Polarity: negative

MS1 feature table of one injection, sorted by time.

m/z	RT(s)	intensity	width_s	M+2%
200.861	499	7.1e0	4	-
378.785	500	6.6e0	5	-
125.932	500	2.3e1	6	-
125.879	500	7.1e0	9	-
511.253	501	1.8e1	3	-
218.878	501	1.6e1	5	-
102.951	501	3.3e1	17	-
114.939	501	1.6e1	9	-
162.986	502	1.6e1	8	-
178.989	502	1.2e1	4	-
118.996	502	1.1e1	8	-
162.934	502	7.1e0	7	-
145.938	503	1.7e1	3	-
144.927	503	2.9e1	12	-
134.990	504	1.3e1	9	-
174.886	504	1.4e1	4	-
178.986	504	1.1e1	5	-
173.874	505	1.7e1	3	-
364.995	505	5.1e0	6	-
225.907	506	6.1e0	3	-
142.945	506	6.1e0	3	-
217.861	506	1.2e1	4	-
113.931	507	6.1e0	3	-
173.877	508	1.8e1	4	-
112.992	508	1.2e1	6	-
165.909	508	7.1e0	5	-
100.938	509	3.5e1	4	-
206.979	509	3.3e1	4	-
134.898	510	1.1e1	7	-
511.252	510	9.1e0	9	-
235.934	510	9.1e0	3	-
145.935	511	1.9e1	8	-
174.881	511	1.7e1	4	-
188.859	512	7.1e0	5	-
160.914	512	7.1e0	5	-
134.901	512	1.1e1	6	-
577.129	512	8.1e0	2	-
103.922	513	1.7e1	4	-
114.942	513	1.2e1	4	-
218.874	513	9.1e0	5	-
125.936	515	2.0e1	6	-
114.935	515	1.4e1	4	-
190.937	515	8.6e0	4	-
145.938	516	2.6e1	5	-
146.942	516	1.7e1	4	-
173.876	516	1.7e1	8	-
183.017	516	1.4e1	9	-
137.013	518	3.7e1	4	-
101.942	518	1.6e1	4	-
577.116	518	8.1e0	4	-
218.876	519	1.3e1	8	-
118.930	519	1.1e1	4	-
144.925	519	2.9e1	22	-
162.989	520	1.6e1	4	-
172.874	520	9.1e0	7	-
485.298	520	6.1e0	3	-
206.979	520	3.5e1	8	-
117.935	520	2.7e1	6	-
112.989	521	8.5e0	5	-
102.951	521	3.3e1	8	-
100.934	521	3.3e1	6	-
577.123	523	1.1e1	2	-
146.941	524	2.3e1	3	-
125.930	524	2.2e1	4	-
187.861	524	1.3e1	3	-
145.934	524	1.7e1	3	-
134.992	524	1.4e1	10	-
125.879	524	1.2e1	2	-
173.936	525	6.1e0	5	-
114.936	525	1.3e1	4	-
118.933	526	9.3e0	6	-
200.860	526	9.1e0	7	-
145.937	527	1.8e1	4	-
103.923	528	1.8e1	28	-
218.869	528	1.2e1	4	-
137.011	529	3.7e1	28	-
145.931	529	1.6e1	11	-
162.983	529	1.3e1	5	-
187.853	529	1.0e1	5	-
114.939	530	2.1e1	13	-
112.986	530	1.2e1	3	-
176.866	530	7.1e0	4	-
125.934	530	2.4e1	8	-
178.981	531	1.6e1	9	-
206.977	531	2.9e1	6	-
136.890	532	6.1e0	4	-
102.949	532	2.9e1	4	-
173.875	532	2.1e1	16	-
216.858	532	1.5e1	3	-
134.902	532	1.4e1	6	-
100.937	533	4.5e1	24	-
117.932	533	3.1e1	16	-
125.878	533	7.1e0	10	-
146.886	533	7.9e0	4	-
187.983	534	9.1e0	4	-
155.869	534	5.8e0	6	-
101.938	534	1.9e1	8	-
127.876	535	9.1e0	6	-
225.908	535	7.1e0	7	-
134.994	535	1.9e1	7	-
173.939	535	5.1e0	4	-
217.864	536	8.7e0	6	-
580.089	537	1.7e1	3	-
556.020	538	4.6e1	5	-
511.102	538	4.1e1	8	-
678.023	538	2.5e1	4	-
870.259	538	2.1e1	3	-
824.254	538	1.7e1	6	-
126.936	538	5.1e0	4	-
502.098	539	2.4e1	11	-
680.015	539	1.6e1	3	-
618.091	539	1.1e1	4	-
520.060	539	1.7e1	5	-
134.991	539	1.4e1	13	-
699.335	539	6.1e0	4	-
647.020	540	5.1e1	5	-
118.936	540	1.2e1	5	-
529.101	540	1.1e1	8	-
378.787	540	7.1e0	7	-
655.960	540	5.1e0	4	-
557.017	541	1.2e1	4	-
647.326	541	2.6e1	3	-
528.093	541	2.3e1	3	-
162.989	541	1.6e1	5	-
137.013	542	3.6e1	12	-
160.911	542	7.5e0	2	-
101.946	542	6.6e0	2	-
165.912	542	6.1e0	6	-
630.030	543	1.0e1	5	-
200.857	543	8.1e0	3	-
144.924	543	4.1e1	7	-
159.896	543	6.1e0	5	-
678.034	544	1.5e1	5	-
172.865	545	1.1e1	7	-
155.861	545	7.1e0	3	-
187.981	545	7.1e0	7	-
117.935	545	2.7e1	8	-
145.933	545	2.6e1	8	-
647.330	545	2.2e1	5	-
144.928	546	3.5e1	23	-
556.015	546	2.5e1	9	-
221.159	546	2.4e1	8	-
511.098	547	2.8e1	5	-
678.020	547	1.5e1	4	-
647.028	548	2.7e1	9	-
293.182	548	2.3e1	9	-
352.873	548	5.9e0	3	-
101.939	549	1.5e1	8	-
115.922	549	5.2e1	4	-
178.983	549	1.2e1	3	-
187.857	549	1.2e1	3	-
206.978	550	2.5e1	7	-
501.135	550	1.6e1	6	-
586.023	550	6.3e0	6	-
378.787	550	6.1e0	5	-
162.987	551	2.3e1	8	-
676.030	551	2.0e1	8	-
125.932	551	2.4e1	16	-
134.988	551	1.5e1	3	-
145.928	552	1.6e1	5	-
134.902	552	9.1e0	7	-
236.106	552	2.9e1	5	-
293.176	553	1.8e1	5	-
557.020	553	1.1e1	5	-
368.981	554	2.1e1	5	-
173.937	554	7.4e0	5	-
631.017	554	1.0e1	2	-
526.087	554	8.1e0	4	-
532.109	555	1.9e1	8	-
126.938	555	1.0e1	7	-
112.984	555	5.1e0	4	-
647.023	555	2.8e1	5	-
114.938	556	2.3e1	10	-
144.926	557	3.2e1	8	-
486.093	557	1.0e1	6	-
125.878	557	6.5e0	4	-
143.995	558	6.1e0	4	-
511.099	558	2.5e1	3	-
174.875	558	1.5e1	5	-
134.991	559	1.2e1	5	-
110.953	559	7.1e0	6	-
502.111	559	1.4e1	6	-
162.991	559	1.2e1	3	-
135.903	559	1.0e1	5	-
112.989	560	1.1e1	9	-
102.949	560	3.3e1	8	-
190.926	561	7.8e0	6	-
144.926	561	4.0e1	6	-
146.941	561	2.2e1	12	-
112.985	562	7.1e0	8	-
145.934	562	2.5e1	16	-
134.895	562	1.2e1	3	-
103.923	564	1.8e1	22	-
101.937	564	1.5e1	3	-
137.012	566	3.8e1	18	-
117.932	566	3.3e1	18	-
199.858	566	1.7e1	5	-
352.863	566	7.8e0	4	-
118.992	566	7.1e0	4	-
171.887	566	7.1e0	5	-
272.793	567	1.2e1	3	-
395.247	567	1.1e1	2	-
198.870	567	7.1e0	6	-
368.981	567	4.1e1	14	-
217.866	567	9.3e0	5	-
146.944	568	2.6e1	5	-
206.978	568	3.3e1	10	-
173.876	568	1.7e1	3	-
172.868	568	1.4e1	5	-
221.163	569	1.6e1	5	-
134.896	569	1.5e1	5	-
190.930	569	1.2e1	8	-
112.991	569	6.1e0	5	-
134.993	570	1.8e1	8	-
187.981	571	1.2e1	6	-
168.994	571	1.0e1	7	-
144.928	573	3.4e1	19	-
134.989	573	1.4e1	12	-
101.936	574	1.7e1	7	-
126.931	574	8.1e0	4	-
137.013	574	3.5e1	3	-
103.926	575	1.7e1	3	-
147.892	576	8.1e0	5	-
174.884	576	1.9e1	4	-
200.868	577	1.2e1	4	-
127.934	577	9.1e0	7	-
198.865	577	7.1e0	4	-
102.951	578	3.8e1	30	-
145.937	578	2.0e1	4	-
134.994	578	1.6e1	6	-
199.857	579	2.3e1	5	-
162.989	579	2.1e1	5	-
117.931	579	3.4e1	8	-
101.940	579	1.8e1	9	-
103.923	579	1.6e1	5	-
168.996	580	1.1e1	6	-
173.933	580	7.1e0	8	-
368.987	581	3.1e1	3	-
146.941	581	1.9e1	7	-
263.855	581	1.0e1	5	-
110.948	581	6.1e0	5	-
137.010	582	3.8e1	4	-
173.873	582	1.9e1	10	-
183.022	582	1.5e1	3	-
125.933	582	3.0e1	38	-
134.898	582	1.6e1	4	-
126.935	582	6.7e0	6	-
125.876	583	9.6e0	5	-
190.931	583	9.1e0	4	-
187.985	583	8.1e0	7	-
200.867	583	1.1e1	4	-
198.867	584	9.1e0	4	-
144.926	585	3.2e1	6	-
145.935	585	2.1e1	9	-
174.876	585	1.7e1	3	-
134.893	585	1.0e1	4	-
171.932	585	9.1e0	4	-
173.879	586	1.8e1	3	-
128.934	587	7.1e0	3	-
103.926	588	1.8e1	10	-
103.924	588	1.8e1	7	-
114.936	588	1.7e1	14	-
190.931	588	1.2e1	4	-
168.998	588	8.1e0	5	-
168.992	589	1.0e1	8	-
171.930	589	6.3e0	5	-
368.982	590	3.1e1	5	-
100.936	590	4.8e1	58	-
485.283	591	6.6e1	12	-
215.869	591	8.1e0	4	-
531.291	592	6.3e1	9	-
146.943	592	2.1e1	8	-
272.795	592	1.4e1	5	-
630.194	592	1.1e1	6	-
584.211	592	1.4e1	5	-
172.869	592	9.1e0	6	-
486.291	593	1.9e1	13	-
118.995	593	1.1e1	5	-
187.985	593	1.2e1	4	-
225.900	594	1.1e1	4	-
206.978	595	2.9e1	7	-
187.852	595	1.1e1	5	-
171.939	595	6.3e0	4	-
187.860	595	6.8e0	5	-
378.782	596	7.1e0	5	-
136.893	596	6.3e0	6	-
178.987	597	1.4e1	5	-
145.932	597	2.4e1	7	-
145.936	598	2.0e1	5	-
532.304	598	1.9e1	5	-
101.937	598	1.4e1	4	-
104.931	598	7.1e0	6	-
541.207	598	5.1e0	3	-
137.013	599	3.1e1	16	-
119.001	599	7.1e0	4	-
114.939	600	1.5e1	8	-
174.874	600	1.4e1	5	-
485.277	600	4.6e1	6	-
630.191	600	8.1e0	4	-
118.932	601	1.3e1	6	-
154.945	601	8.1e0	5	-
155.868	601	6.1e0	10	-
146.941	603	2.2e1	12	-
171.929	603	7.6e0	5	-
154.939	603	5.1e0	3	-
630.213	604	9.1e0	4	-
162.985	604	1.7e1	9	-
118.997	605	1.0e1	13	-
183.019	605	1.3e1	7	-
102.953	606	3.3e1	5	-
145.930	606	2.2e1	4	-
183.022	606	1.1e1	5	-
135.905	606	1.0e1	3	-
723.348	606	1.3e1	4	-
218.875	606	1.0e1	4	-
125.874	606	1.0e1	2	-
113.928	606	7.4e0	7	-
127.875	606	6.1e0	5	-
721.370	607	6.1e1	8	-
676.371	607	3.3e1	4	-
173.878	607	3.0e1	4	-
174.880	608	1.9e1	9	-
178.982	608	1.1e1	7	-
173.942	608	6.1e0	5	-
775.276	608	6.0e0	8	-
134.898	609	1.8e1	5	-
262.871	609	9.1e0	5	-
200.869	610	1.3e1	5	-
112.990	610	1.1e1	12	-
151.926	610	6.8e0	4	-
584.207	611	1.4e1	4	-
187.978	611	6.1e0	4	-
125.934	611	2.6e1	9	-
650.298	611	6.1e0	3	-
173.878	612	1.6e1	3	-
190.930	612	1.1e1	9	-
162.895	612	6.1e0	5	-
485.286	613	5.0e1	10	-
144.927	613	3.5e1	25	-
134.990	613	1.5e1	10	-
162.991	613	1.4e1	5	-
531.289	613	4.9e1	14	-
649.297	613	1.2e1	4	-
218.875	613	1.2e1	4	-
118.934	614	1.8e1	7	-
187.984	614	7.1e0	5	-
114.936	615	1.7e1	5	-
112.987	615	9.1e0	7	-
250.198	615	7.1e0	6	-
145.930	615	2.5e1	4	-
178.982	616	1.0e1	3	-
137.014	616	2.3e1	4	-
187.849	616	1.0e1	3	-
188.868	616	6.9e0	4	-
174.880	617	1.5e1	5	-
102.952	619	3.4e1	16	-
676.365	619	3.1e1	11	-
183.017	619	1.3e1	3	-
113.939	619	6.4e0	5	-
368.982	620	1.0e1	7	-
189.869	621	8.1e0	9	-
174.876	621	1.7e1	4	-
200.860	622	1.2e1	3	-
218.872	622	1.9e1	5	-
134.894	622	1.1e1	8	-
187.985	622	8.1e0	6	-
200.869	623	1.1e1	5	-
178.984	623	1.5e1	10	-
287.782	623	8.1e0	3	-
137.011	624	3.4e1	43	-
114.940	624	2.4e1	3	-
134.900	624	1.4e1	6	-
216.862	625	1.0e1	7	-
118.929	625	1.2e1	5	-
103.923	626	2.1e1	13	-
187.859	627	1.1e1	5	-
144.927	627	4.3e1	35	-
145.936	627	2.7e1	8	-
127.935	628	7.7e0	7	-
143.995	628	6.2e0	4	-
125.933	629	3.5e1	13	-
418.984	629	2.3e1	5	-
162.989	629	1.8e1	8	-
562.319	629	8.1e0	2	-
173.933	629	8.1e0	5	-
172.868	630	1.1e1	9	-
126.936	630	7.1e0	7	-
721.372	631	4.9e1	5	-
125.880	631	8.1e0	12	-
199.857	632	1.8e1	8	-
263.872	632	9.1e0	5	-
110.950	632	6.1e0	6	-
117.931	633	3.8e1	54	-
134.992	633	1.4e1	16	-
146.945	634	1.8e1	5	-
118.932	634	1.7e1	9	-
775.276	634	8.1e0	4	-
145.934	636	2.0e1	10	-
127.945	636	6.1e0	4	-
146.939	637	1.7e1	2	-
